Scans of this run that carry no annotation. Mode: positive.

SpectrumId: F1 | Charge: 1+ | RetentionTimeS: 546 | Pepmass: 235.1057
#m/z (Th)	Rel. Int.
235.105	100
151.039	45
111.053	17
159.116	2
217.158	1
199.148	1

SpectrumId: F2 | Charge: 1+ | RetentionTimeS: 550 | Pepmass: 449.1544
#m/z (Th)	Rel. Int.
426.139	100
421.133	86
444.149	76
403.122	23
449.155	16
383.096	12
408.127	11
313.018	5
365.086	5
327.034	4
299.002	4
385.109	4
317.012	2

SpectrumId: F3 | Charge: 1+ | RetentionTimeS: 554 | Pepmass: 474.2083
#m/z (Th)	Rel. Int.
460.922	100
107.865	98
75.976	98
378.095	96
437.474	95
311.850	91

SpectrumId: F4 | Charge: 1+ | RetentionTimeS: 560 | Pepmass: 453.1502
#m/z (Th)	Rel. Int.
448.145	100
248.086	36
430.135	32
235.078	27
425.130	23
249.093	20
234.071	16
350.178	15
453.149	11
341.049	11
290.132	10
262.101	9
233.026	8
327.034	8
193.031	8
207.047	7
315.035	7
329.050	7
288.983	7
412.122	6
246.089	6
289.122	6
289.091	6
247.042	5
209.027	5
275.074	5
247.077	5
369.081	5
263.108	4
205.031	4
233.082	4
261.056	4
247.097	3
302.997	3
435.331	3
373.196	3

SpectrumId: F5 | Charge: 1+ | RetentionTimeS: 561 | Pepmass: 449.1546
#m/z (Th)	Rel. Int.
421.134	100
426.139	70
444.150	50
403.123	27
449.155	11
383.097	11
408.127	8
229.031	3
285.093	3
365.086	3
381.082	2

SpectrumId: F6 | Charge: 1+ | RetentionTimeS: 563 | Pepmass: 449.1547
#m/z (Th)	Rel. Int.
421.133	100
426.139	44
444.150	33
403.122	27
383.096	13
449.156	7
408.126	5
285.093	3
367.099	3
365.086	2
401.108	2
385.110	2
229.031	2

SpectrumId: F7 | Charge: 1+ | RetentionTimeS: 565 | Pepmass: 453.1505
#m/z (Th)	Rel. Int.
448.145	100
425.129	73
234.070	62
248.086	45
235.078	38
430.135	32
220.055	30
313.019	29
355.065	25
221.062	24
290.132	22
369.082	20
327.035	14
341.050	13
315.035	13
301.018	13
453.155	11
288.982	10
232.075	10
443.137	9
393.224	9
247.078	8
289.121	8
249.094	8
289.089	7
303.104	7
246.091	7
233.082	7
261.095	7
329.050	6
314.884	6
233.025	6
233.062	6
209.027	5
299.003	5
334.990	5

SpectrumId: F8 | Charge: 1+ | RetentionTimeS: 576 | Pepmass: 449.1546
#m/z (Th)	Rel. Int.
421.133	100
403.122	39
383.096	16
426.138	14
444.150	10
312.946	7
385.109	4
367.099	4
401.108	3
445.171	3
449.159	3
408.126	2
381.078	2

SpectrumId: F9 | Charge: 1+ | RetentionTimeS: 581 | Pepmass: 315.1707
#m/z (Th)	Rel. Int.
315.170	100
170.085	61
154.108	34
187.111	4
165.054	3
153.102	3
186.165	3
114.961	3
283.114	2
181.086	2
251.058	2
115.967	1

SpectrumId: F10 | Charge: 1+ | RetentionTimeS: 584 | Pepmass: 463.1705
#m/z (Th)	Rel. Int.
435.149	100
440.154	64
458.165	52
417.138	26
397.112	13
422.143	9
463.170	8
379.101	3
399.125	3
381.115	3
415.121	2

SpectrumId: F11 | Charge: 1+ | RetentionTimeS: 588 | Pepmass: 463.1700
#m/z (Th)	Rel. Int.
435.149	100
440.154	65
458.165	54
417.138	26
397.111	21
463.171	9
422.141	8
379.101	5
271.077	4
257.063	3
399.124	3
415.125	3
395.096	2

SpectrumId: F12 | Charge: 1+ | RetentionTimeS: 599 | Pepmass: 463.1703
#m/z (Th)	Rel. Int.
435.149	100
440.154	40
458.165	33
417.138	29
397.112	12
422.143	5
381.115	3
229.031	2
399.125	2
415.125	2
395.098	2

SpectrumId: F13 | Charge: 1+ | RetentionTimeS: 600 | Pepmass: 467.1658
#m/z (Th)	Rel. Int.
462.161	100
439.146	64
248.086	50
262.102	36
234.071	29
444.150	29
249.094	26
327.035	24
304.149	21
315.035	15
263.109	15
383.097	14
235.078	14
288.985	13
355.066	12
329.052	10
467.172	10
341.051	10
457.157	9
303.142	9
246.090	9
193.032	9
276.118	9
302.996	8
275.110	7
209.026	7
426.137	7
364.192	7
207.047	6
247.077	5
284.987	5
343.065	5
299.003	5
387.212	5
261.093	5
232.074	4

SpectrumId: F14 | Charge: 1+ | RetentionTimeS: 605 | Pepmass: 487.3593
#m/z (Th)	Rel. Int.
487.360	100
367.281	1

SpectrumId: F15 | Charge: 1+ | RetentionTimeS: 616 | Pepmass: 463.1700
#m/z (Th)	Rel. Int.
435.149	100
417.138	37
397.112	16
440.155	12
100.075	12
458.165	9
399.128	4
381.114	4
101.079	3
415.125	3
459.185	3
422.145	3
395.097	2
403.321	2

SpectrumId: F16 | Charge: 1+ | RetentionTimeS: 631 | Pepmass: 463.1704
#m/z (Th)	Rel. Int.
435.149	100
417.138	58
397.112	14
440.156	13
399.130	10
458.163	8
381.116	7
81.069	4
120.900	3
128.923	3
422.140	3
171.115	3
202.004	3
77.031	3
111.116	3
201.792	3
384.749	3
279.234	3
167.106	2
106.142	2
348.393	2
217.194	2
53.942	2

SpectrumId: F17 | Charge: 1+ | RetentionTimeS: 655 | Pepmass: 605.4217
#m/z (Th)	Rel. Int.
605.422	100
183.044	24

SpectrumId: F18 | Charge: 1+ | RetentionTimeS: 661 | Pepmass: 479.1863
#m/z (Th)	Rel. Int.
474.181	100
274.122	53
451.165	38
456.170	30
261.114	28
260.107	28
275.130	24
316.169	21
191.036	19
288.138	14
246.091	10
479.186	8
395.117	8
315.162	7
355.086	7
341.071	7
286.988	7
219.067	7
339.055	6
297.008	6
273.116	6
438.158	6
311.024	6
353.071	5
469.176	5
301.004	5
217.052	5
315.019	5
376.214	5
218.060	4
231.067	4
259.099	4
367.087	4
282.993	4
270.993	4
205.052	4

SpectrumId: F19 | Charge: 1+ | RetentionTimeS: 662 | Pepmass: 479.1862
#m/z (Th)	Rel. Int.
474.181	100
274.122	83
260.106	59
451.165	47
261.114	43
275.130	33
191.036	33
316.169	31
456.170	28
288.138	25
246.091	17
395.118	13
297.008	13
286.988	12
315.161	12
273.115	12
339.055	12
341.070	11
217.051	11
479.188	11
247.099	11
219.067	11
301.004	10
311.024	9
355.085	9
207.031	9
315.018	8
353.071	8
161.060	8
287.130	8
282.992	7
218.059	7
231.068	7
205.052	7
270.993	7
327.055	6

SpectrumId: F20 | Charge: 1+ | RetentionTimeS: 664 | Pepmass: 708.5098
#m/z (Th)	Rel. Int.
551.327	100
495.264	94
607.390	35
183.044	8
439.201	7
89.060	5
663.447	3
133.085	3
227.201	3
149.096	2

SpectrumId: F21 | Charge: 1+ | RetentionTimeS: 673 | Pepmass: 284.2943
#m/z (Th)	Rel. Int.
284.294	100
60.044	1

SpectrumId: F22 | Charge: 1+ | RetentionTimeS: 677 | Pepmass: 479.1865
#m/z (Th)	Rel. Int.
451.164	100
474.180	85
246.091	62
260.106	49
274.122	42
232.075	35
325.039	25
316.169	24
395.117	23
456.169	21
261.114	19
339.055	19
327.055	18
287.131	16
313.038	16
301.004	15
367.085	15
353.071	14
315.161	13
275.130	13
286.988	13
469.174	13
311.024	12
247.099	12
288.138	10
191.037	10
233.084	9
282.994	9
341.073	8
315.020	8
285.008	8
273.116	8
181.053	7
393.101	7
409.119	7
402.056	7

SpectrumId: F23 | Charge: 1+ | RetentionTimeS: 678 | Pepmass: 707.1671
#m/z (Th)	Rel. Int.
707.167	100
423.197	14
519.365	9
533.377	7
211.094	6
271.207	4
106.876	4
369.012	4
265.964	4
196.018	4
225.072	4
532.750	3
180.879	3
149.994	3
239.848	3
58.067	3

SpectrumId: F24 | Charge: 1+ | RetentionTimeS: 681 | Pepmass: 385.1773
#m/z (Th)	Rel. Int.
385.177	100
385.291	11
384.328	2

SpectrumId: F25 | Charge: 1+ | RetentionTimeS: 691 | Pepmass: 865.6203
#m/z (Th)	Rel. Int.
865.619	100
865.762	4
865.827	3

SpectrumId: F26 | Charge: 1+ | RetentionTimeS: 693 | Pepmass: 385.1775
#m/z (Th)	Rel. Int.
385.177	100
385.291	11
384.326	1

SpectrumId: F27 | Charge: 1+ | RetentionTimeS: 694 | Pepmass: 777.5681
#m/z (Th)	Rel. Int.
777.567	100
777.744	3
777.688	3

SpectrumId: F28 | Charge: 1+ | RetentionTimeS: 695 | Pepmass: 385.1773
#m/z (Th)	Rel. Int.
385.177	100
385.291	10
384.328	1

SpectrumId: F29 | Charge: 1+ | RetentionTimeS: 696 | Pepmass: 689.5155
#m/z (Th)	Rel. Int.
689.515	100
689.619	3
689.662	3

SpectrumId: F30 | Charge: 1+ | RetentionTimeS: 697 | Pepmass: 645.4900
#m/z (Th)	Rel. Int.
645.490	100
527.391	1

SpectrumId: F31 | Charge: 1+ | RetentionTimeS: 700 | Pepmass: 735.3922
#m/z (Th)	Rel. Int.
735.390	100
311.293	61
312.297	22
283.263	12
284.265	3
615.442	3
89.059	2
592.283	2
443.457	1
385.178	1

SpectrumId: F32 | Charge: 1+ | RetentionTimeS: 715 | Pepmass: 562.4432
#m/z (Th)	Rel. Int.
517.343	100
391.202	93
265.061	38
269.142	25
195.122	24
133.086	11
89.060	9
140.049	3
59.977	3
203.884	3
85.101	3
71.086	3
228.055	3
84.112	3
107.071	3
145.122	3
336.268	3
111.922	3
97.942	3
57.983	3
125.060	3
53.011	3

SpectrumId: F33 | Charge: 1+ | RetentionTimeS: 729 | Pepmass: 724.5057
#m/z (Th)	Rel. Int.
567.322	100
511.259	97
623.385	38
495.265	35
551.329	19
439.202	15
455.196	7
724.498	5
585.328	5
605.369	5
549.309	5
679.439	5
493.247	4
607.391	4
468.797	3
529.267	3
641.395	3
652.979	2
660.935	2
438.984	2
722.407	2
207.791	2
146.937	2
267.999	2
251.114	2

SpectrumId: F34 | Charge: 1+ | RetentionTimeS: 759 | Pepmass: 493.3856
#m/z (Th)	Rel. Int.
493.384	100
381.260	65
357.145	12
269.135	10
414.842	5
125.877	3
183.004	3
271.279	3
302.107	3
111.116	3
123.098	3
116.956	3
171.929	3
92.951	3
60.988	2

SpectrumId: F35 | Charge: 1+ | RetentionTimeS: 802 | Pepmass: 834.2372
#m/z (Th)	Rel. Int.
299.060	100
239.094	93
355.068	77
167.055	67
357.067	60
301.059	47
356.069	41
359.026	39
300.060	39
225.042	35
361.024	27
241.091	26
91.057	23
285.007	19
240.096	19
360.028	17
373.079	16
303.018	15
149.044	14
221.084	13
344.974	12
268.977	12
168.055	11
417.031	10
374.080	9
415.036	9
420.992	9
169.052	9
226.043	8
73.047	7
375.078	6
286.008	6
663.319	6
155.087	6
84.081	5
271.071	5

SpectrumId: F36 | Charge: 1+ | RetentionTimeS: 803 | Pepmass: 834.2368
#m/z (Th)	Rel. Int.
299.061	100
355.069	87
239.094	83
167.055	57
357.067	53
359.027	45
356.070	43
301.058	42
300.061	38
225.042	26
91.057	26
240.095	25
361.026	24
360.026	22
241.091	22
149.044	20
373.075	19
285.008	18
221.083	16
344.975	15
303.018	15
417.030	13
375.074	11
287.005	10
286.009	9
420.990	9
281.048	8
415.033	8
226.042	8
345.971	8
346.971	8
282.048	8
227.038	7
374.076	7
268.977	7
288.983	7

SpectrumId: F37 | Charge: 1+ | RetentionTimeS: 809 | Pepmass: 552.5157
#m/z (Th)	Rel. Int.
100.075	100
296.329	10
134.063	10
72.045	7
83.085	3
69.888	3
170.093	2
222.109	2
143.050	2
426.082	2
133.912	2
230.826	2
251.847	2
214.051	2

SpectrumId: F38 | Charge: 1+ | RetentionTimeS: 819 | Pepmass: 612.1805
#m/z (Th)	Rel. Int.
357.067	100
355.069	56
239.094	53
91.057	44
356.069	40
299.061	37
301.058	31
167.055	28
241.091	23
285.009	22
240.095	20
420.992	18
375.077	17
300.061	16
287.009	15
303.019	13
149.044	10
373.079	10
283.262	10
305.019	9
221.084	8
286.009	8
417.034	8
268.977	8
255.231	7
346.972	7
374.079	7
304.018	7
169.051	6
114.073	6
418.995	6
270.975	6
288.985	6
419.992	5
344.976	5
225.042	5

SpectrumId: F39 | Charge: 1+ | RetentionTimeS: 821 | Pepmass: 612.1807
#m/z (Th)	Rel. Int.
357.067	100
355.069	57
239.094	53
91.057	40
299.061	38
356.069	35
167.055	31
301.058	31
241.091	23
285.008	19
420.991	19
375.078	17
287.009	17
240.095	17
300.061	16
283.263	12
303.018	12
255.231	10
149.044	10
373.081	9
417.034	9
221.083	9
268.977	8
305.017	8
169.051	7
286.009	7
346.973	7
114.073	6
270.974	6
374.080	6
344.976	4
418.995	4
225.043	4
223.081	4
93.054	4
168.056	4

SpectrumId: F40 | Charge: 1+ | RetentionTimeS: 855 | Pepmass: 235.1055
#m/z (Th)	Rel. Int.
235.106	100
151.039	50
111.053	17
226.893	4
131.974	3
211.928	2
154.990	1
217.123	1
229.988	1

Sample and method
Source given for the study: environmental samples
Acquired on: LTQ Orbitrap Elite
Study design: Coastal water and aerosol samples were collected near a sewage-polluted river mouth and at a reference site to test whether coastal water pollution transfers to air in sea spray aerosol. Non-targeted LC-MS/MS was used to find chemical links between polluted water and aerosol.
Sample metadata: material: sea spray aerosol on filter
Title: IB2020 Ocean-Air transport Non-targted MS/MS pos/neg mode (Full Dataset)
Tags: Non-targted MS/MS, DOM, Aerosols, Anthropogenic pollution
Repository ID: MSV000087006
